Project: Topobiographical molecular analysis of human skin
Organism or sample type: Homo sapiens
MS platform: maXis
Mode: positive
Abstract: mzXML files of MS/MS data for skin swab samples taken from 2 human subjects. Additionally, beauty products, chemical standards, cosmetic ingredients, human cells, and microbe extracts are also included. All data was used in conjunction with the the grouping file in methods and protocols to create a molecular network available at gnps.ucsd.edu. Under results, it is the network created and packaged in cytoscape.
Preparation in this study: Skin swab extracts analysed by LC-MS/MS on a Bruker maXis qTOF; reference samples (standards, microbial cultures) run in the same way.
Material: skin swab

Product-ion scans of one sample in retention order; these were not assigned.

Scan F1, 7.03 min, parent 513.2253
91.051 4
105.031 21
119.046 27
120.050 6
127.074 4
133.082 4
137.063 4
142.113 4
147.098 4
176.837 4
177.089 100
178.093 19
191.104 61
192.106 7
235.067 3
245.071 3
343.240 4
353.171 4
377.191 20
378.198 10
391.204 5
392.214 5
401.192 5
423.315 4
440.240 4
499.262 4
510.420 5
511.349 7

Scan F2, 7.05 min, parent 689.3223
105.032 75
111.042 26
117.088 34
124.078 31
133.083 100
155.063 23
155.099 50
157.120 24
166.087 31
175.094 28
175.128 26
177.087 34
177.112 56
178.089 24
217.104 32
221.137 56
233.173 39
235.143 23
345.221 31
365.132 36
367.215 25
375.312 25
379.202 25
436.481 24
546.334 29
651.460 23
685.392 31
686.392 25

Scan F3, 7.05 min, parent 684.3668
105.032 48
111.042 20
112.047 10
123.041 15
133.084 28
155.098 14
157.123 11
173.081 10
177.089 100
178.095 23
199.122 13
217.101 17
221.135 10
296.194 12
345.224 34
346.226 14
365.132 32
366.135 17
377.193 98
378.198 23
417.210 17
473.276 16
474.277 10
505.240 10
549.267 46
550.270 18
667.365 18
668.366 16

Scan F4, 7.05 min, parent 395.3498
92.058 10
95.083 9
103.055 9
105.069 19
117.065 17
119.086 13
133.084 30
142.079 10
145.098 23
151.092 11
151.147 15
159.110 23
170.110 10
177.091 26
178.093 10
183.204 10
195.120 100
196.124 9
215.073 10
255.211 13
261.253 9
271.277 9
275.272 10
316.306 9
329.169 9
377.322 67
378.324 12
393.298 10

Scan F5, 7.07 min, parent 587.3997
111.038 83
133.087 51
151.076 47
155.101 43
159.098 43
168.114 45
177.112 70
178.086 47
199.122 92
221.136 70
233.168 49
249.155 43
276.168 43
289.170 45
295.688 47
365.139 49
377.198 68
409.203 53
481.288 45
557.400 70
559.293 70
571.297 100
572.303 96
578.914 70
579.408 64
581.393 62
581.833 47
584.474 70

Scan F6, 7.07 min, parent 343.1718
91.058 3
105.032 39
106.036 2
106.911 2
107.038 3
141.018 3
162.932 3
163.073 100
164.076 16
171.006 3
201.032 2
213.161 2
253.063 4
272.953 3
294.366 3
301.141 3
307.269 3
325.271 4
326.279 3
326.394 3
327.076 5
341.258 4

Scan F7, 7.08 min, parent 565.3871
102.068 17
108.084 17
124.079 19
133.086 34
144.075 16
177.108 31
204.153 16
284.158 16
327.244 23
328.249 19
337.103 16
365.133 27
417.132 20
441.205 17
466.754 20
494.312 17
524.736 18
525.278 18
528.363 19
535.907 16
544.372 16
545.372 21
556.899 100
557.396 54
559.374 41
559.872 22
560.375 18
563.414 23

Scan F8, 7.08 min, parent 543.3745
111.041 21
133.084 59
177.110 21
187.152 15
188.110 17
199.125 15
209.126 16
265.165 17
273.175 23
295.192 16
318.196 14
329.293 15
333.182 26
357.228 15
383.040 23
501.659 15
509.997 17
525.333 15
526.874 18
534.880 100
535.143 15
535.382 74
535.890 17
536.888 21
537.367 31
537.859 35
540.896 15
541.255 19

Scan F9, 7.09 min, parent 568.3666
133.084 24
144.073 10
177.110 17
178.111 10
179.068 9
221.139 9
257.242 10
280.151 9
292.847 9
328.250 12
329.301 11
371.111 10
377.216 18
408.814 10
461.759 10
466.273 10
487.326 10
531.855 12
539.505 10
541.879 10
553.390 10
556.894 50
557.397 10
557.892 26
559.881 20
565.407 84
565.908 100
566.411 44

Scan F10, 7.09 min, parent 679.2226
113.059 2
115.072 3
117.090 6
124.080 5
133.084 8
146.096 3
155.097 4
175.135 8
176.136 4
177.111 3
190.115 4
199.125 4
212.132 3
219.121 3
221.137 6
265.083 3
265.158 4
300.859 3
337.102 48
338.104 13
339.107 3
365.134 100
366.137 23
367.140 6
439.927 3
531.351 3
677.354 6
677.484 3

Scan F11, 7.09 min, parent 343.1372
105.032 38
106.035 6
123.116 3
129.054 2
135.041 3
163.074 100
163.106 3
164.076 16
165.082 3
175.015 3
175.089 3
199.131 3
201.038 3
203.041 3
235.115 2
240.241 3
258.249 3
265.175 3
289.245 3
300.073 3
323.247 3
340.219 3

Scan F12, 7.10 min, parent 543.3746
133.084 22
171.102 8
177.109 10
221.135 9
273.168 10
285.275 9
308.217 9
327.248 22
327.756 8
328.250 12
329.301 8
333.190 9
337.095 17
345.252 10
352.753 12
401.215 9
415.226 9
445.298 11
509.999 13
510.496 14
512.864 8
526.377 12
534.880 100
535.383 58
535.885 35
537.360 25
537.858 18
541.341 18

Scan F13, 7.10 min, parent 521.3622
102.066 15
105.029 12
113.131 9
133.082 31
144.073 8
151.101 8
155.096 9
177.090 29
177.110 18
199.122 8
221.140 13
289.157 9
328.252 8
330.747 9
333.191 12
372.829 9
399.182 12
406.235 13
414.755 15
415.772 8
471.321 10
512.869 100
513.373 57
513.871 45
515.346 64
515.848 23
516.543 8
519.002 9

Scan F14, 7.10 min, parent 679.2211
102.069 3
108.088 3
113.057 3
124.078 3
131.071 2
133.083 4
146.091 3
168.103 4
175.129 3
177.089 4
177.109 9
190.117 3
221.134 4
233.173 5
243.155 2
276.164 2
291.213 2
337.101 67
338.104 15
339.112 2
352.200 2
355.236 2
365.133 100
366.136 22
367.142 7
661.468 2
677.345 2
677.397 2

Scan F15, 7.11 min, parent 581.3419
102.066 68
108.088 66
117.086 51
124.079 63
177.083 51
177.111 61
189.003 51
199.066 61
203.177 54
233.168 73
249.100 54
267.112 51
268.165 56
273.206 83
275.086 54
283.254 63
306.151 76
328.182 51
337.107 73
359.235 59
377.195 59
401.212 68
407.064 63
510.326 54
539.412 61
567.448 80
578.503 54
579.345 100

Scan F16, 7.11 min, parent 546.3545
121.105 11
124.082 14
132.070 11
133.083 30
137.096 12
187.010 12
201.109 15
228.147 13
261.189 11
273.166 13
274.178 12
294.175 12
327.248 32
337.103 26
401.211 16
475.670 12
493.398 11
510.268 11
525.387 11
527.356 31
534.883 46
535.379 34
535.883 25
537.355 15
538.863 13
543.396 100
543.897 56
544.396 52

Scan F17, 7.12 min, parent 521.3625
102.068 11
111.043 7
133.085 18
145.166 7
177.091 30
240.114 6
285.277 9
320.178 6
327.753 11
337.098 7
349.188 8
406.247 7
414.768 9
415.252 11
417.236 8
490.851 12
499.009 7
503.316 7
504.853 9
505.351 7
512.866 100
513.369 70
513.875 40
514.375 11
515.348 30
515.843 26
519.296 9
519.367 8

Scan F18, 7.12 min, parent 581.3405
101.057 32
105.029 50
124.075 40
129.051 29
133.092 38
136.064 36
177.088 100
177.106 58
179.001 29
190.117 32
199.133 43
219.206 29
241.095 36
257.169 32
258.180 33
263.043 31
265.169 35
281.229 32
282.248 29
288.262 31
332.710 32
370.670 29
377.185 60
378.197 72
505.235 46
509.298 32
579.340 39
579.398 31

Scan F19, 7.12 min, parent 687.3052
97.102 22
102.065 65
108.083 26
115.076 22
131.065 40
133.084 96
146.091 54
163.067 32
175.130 100
177.111 53
199.121 35
200.012 26
204.156 22
221.137 85
224.174 25
233.171 51
237.137 28
249.153 25
275.835 22
286.176 22
293.163 24
306.192 24
310.193 22
337.096 26
337.244 22
365.131 36
459.293 22
685.318 50

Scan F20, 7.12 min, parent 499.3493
102.064 8
105.032 6
124.079 5
133.084 11
142.087 5
177.090 42
178.095 9
221.135 8
227.130 7
265.172 5
327.760 9
377.195 12
378.199 6
392.745 8
393.792 7
395.226 7
395.727 5
396.277 5
463.247 6
481.268 6
482.346 9
482.833 7
490.855 100
491.356 49
491.857 14
492.357 7
493.334 47
493.834 20

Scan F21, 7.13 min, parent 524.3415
106.033 6
133.082 9
163.077 6
177.088 6
178.094 9
240.092 6
243.155 6
252.140 6
274.183 7
296.187 8
320.185 6
352.251 6
353.201 6
365.023 6
376.079 7
472.838 6
509.375 8
512.871 38
513.369 32
513.875 14
515.342 10
515.849 12
521.213 100
521.380 29
521.885 13
522.214 56
522.325 7
522.395 8

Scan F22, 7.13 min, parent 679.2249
102.071 2
117.089 5
133.082 10
146.092 3
155.099 4
167.098 2
175.127 3
177.089 8
177.108 4
201.112 4
208.129 3
221.137 7
233.172 4
244.816 2
265.162 2
280.161 2
309.190 4
337.102 53
338.107 10
354.806 2
365.133 100
366.137 20
367.141 4
377.189 3
393.251 2
440.933 2
448.782 2
505.236 2

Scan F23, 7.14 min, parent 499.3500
105.031 17
111.042 18
123.042 4
128.081 6
129.053 12
177.089 100
178.091 17
179.092 4
201.110 63
202.108 5
228.132 27
273.168 29
285.280 4
328.186 21
328.691 6
337.191 5
377.192 13
384.730 6
395.230 4
401.216 35
402.219 8
428.750 4
473.274 16
490.857 20
491.289 5
491.357 7
492.356 6
493.337 12

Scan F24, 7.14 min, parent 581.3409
111.043 33
124.077 25
139.150 32
155.096 28
177.091 100
199.122 31
247.127 30
254.060 26
257.173 55
258.177 25
265.166 25
283.254 24
310.189 25
320.747 26
325.278 28
347.022 23
348.019 24
353.302 23
365.206 25
366.145 23
377.198 46
397.081 25
517.755 26
539.342 24
548.392 23
549.417 23
574.341 23
579.355 25

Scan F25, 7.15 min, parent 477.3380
105.036 5
117.091 5
122.059 5
133.087 6
177.112 10
199.123 5
221.139 6
243.154 5
276.155 7
285.275 6
297.334 5
349.788 5
358.775 5
360.940 5
371.235 8
373.708 6
425.326 7
460.336 8
461.823 5
468.844 100
469.346 53
469.842 21
470.345 10
471.320 55
471.818 26
472.322 10
473.007 5
475.317 10

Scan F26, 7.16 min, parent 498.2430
101.058 9
105.032 26
109.101 5
111.043 20
128.081 6
129.053 14
177.090 100
178.092 18
183.100 12
201.110 70
202.112 5
228.132 25
255.155 11
273.167 26
274.173 12
328.184 23
328.687 9
337.192 12
377.195 15
378.196 7
401.213 43
402.215 9
437.241 6
473.271 20
474.278 8
475.276 5
490.846 8
496.385 10

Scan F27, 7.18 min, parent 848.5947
108.084 42
113.056 20
115.074 26
117.087 68
133.084 77
175.127 56
177.089 26
177.111 58
209.109 24
221.135 40
222.130 23
233.172 26
240.117 20
265.163 34
311.195 23
329.302 36
336.201 25
337.993 25
353.211 21
362.964 21
373.324 25
397.231 21
441.265 23
549.426 22
734.767 21
831.601 100
832.604 45
833.601 25

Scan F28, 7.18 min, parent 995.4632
105.031 29
111.041 23
123.047 11
129.052 19
177.089 100
178.094 10
201.109 59
233.068 10
255.156 14
273.168 58
274.175 12
377.194 71
378.198 11
401.215 32
473.270 39
577.297 36
578.302 12
595.310 13
601.320 31
602.323 13
673.383 19
777.408 26
778.407 13
801.432 12
802.426 11
906.448 9
977.508 27
978.511 16

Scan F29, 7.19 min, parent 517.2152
105.032 28
111.045 17
112.084 17
123.116 11
124.075 9
141.111 24
149.094 9
177.089 100
178.093 21
201.112 11
202.117 8
216.054 9
251.043 12
279.077 9
283.261 11
319.200 9
321.110 15
347.131 8
377.194 35
378.201 9
395.249 10
400.202 10
439.162 11
440.164 9
457.171 15
483.280 10
499.226 26
500.240 13

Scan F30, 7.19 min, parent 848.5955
115.074 44
117.089 87
124.077 23
133.084 100
146.109 24
175.131 47
177.110 83
190.119 20
199.123 25
221.141 52
256.156 20
265.162 19
283.174 19
300.190 26
309.191 19
326.210 21
329.298 24
365.136 28
377.191 19
475.302 20
518.869 22
528.582 20
603.881 20
723.632 19
807.986 20
831.598 88
832.603 30
833.608 19
